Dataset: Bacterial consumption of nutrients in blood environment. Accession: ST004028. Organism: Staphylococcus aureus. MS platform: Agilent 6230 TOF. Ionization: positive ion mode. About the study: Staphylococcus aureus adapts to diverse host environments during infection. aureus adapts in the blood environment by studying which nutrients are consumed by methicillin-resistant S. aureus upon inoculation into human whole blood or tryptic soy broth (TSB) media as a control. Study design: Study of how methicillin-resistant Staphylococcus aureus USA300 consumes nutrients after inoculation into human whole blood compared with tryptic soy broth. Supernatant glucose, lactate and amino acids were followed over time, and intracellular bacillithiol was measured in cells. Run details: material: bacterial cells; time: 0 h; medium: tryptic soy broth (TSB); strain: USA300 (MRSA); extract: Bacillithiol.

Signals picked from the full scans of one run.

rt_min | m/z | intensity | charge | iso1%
22.36 | 362.977 | 8.3e3 | - | -
22.37 | 246.065 | 2.6e4 | - | -
22.37 | 264.106 | 8.8e3 | - | -
22.37 | 154.072 | 7.4e3 | - | -
22.41 | 273.081 | 1.1e4 | - | -
22.41 | 279.212 | 7.8e3 | - | -
22.42 | 80.046 | 3.1e4 | - | -
22.42 | 248.087 | 1.6e4 | - | -
22.42 | 315.032 | 1.1e4 | - | -
22.44 | 262.088 | 1.6e4 | - | -
22.44 | 328.969 | 1.1e4 | - | -
22.44 | 216.086 | 1.0e4 | - | -
22.44 | 219.138 | 8.4e3 | - | -
22.46 | 199.127 | 8.1e3 | - | -
22.47 | 325.163 | 1.2e4 | - | -
22.47 | 305.122 | 1.2e4 | - | -
22.47 | 192.118 | 8.2e3 | - | -
22.47 | 345.015 | 7.8e3 | - | -
22.47 | 159.077 | 7.5e3 | - | -
22.49 | 279.134 | 1.6e4 | - | -
22.49 | 266.119 | 7.5e3 | - | -
22.51 | 285.112 | 1.3e4 | - | -
22.52 | 192.069 | 1.4e4 | - | -
22.52 | 323.158 | 1.1e4 | - | -
22.54 | 134.084 | 2.4e4 | - | -
22.54 | 248.086 | 1.5e4 | - | -
22.56 | 278.206 | 2.2e4 | - | -
22.57 | 293.140 | 3.3e4 | - | -
22.57 | 205.060 | 1.7e4 | - | -
22.57 | 291.110 | 1.1e4 | - | -
22.57 | 142.070 | 1.1e4 | - | -
22.59 | 280.162 | 1.2e4 | - | -
22.61 | 315.030 | 1.1e4 | - | -
22.62 | 232.107 | 1.7e4 | - | -
22.64 | 199.093 | 1.3e4 | - | -
22.64 | 273.089 | 1.1e4 | - | -
22.64 | 321.028 | 8.4e3 | - | -
22.66 | 246.072 | 2.4e4 | - | -
22.66 | 233.080 | 1.8e4 | - | -
22.66 | 315.026 | 1.2e4 | - | -
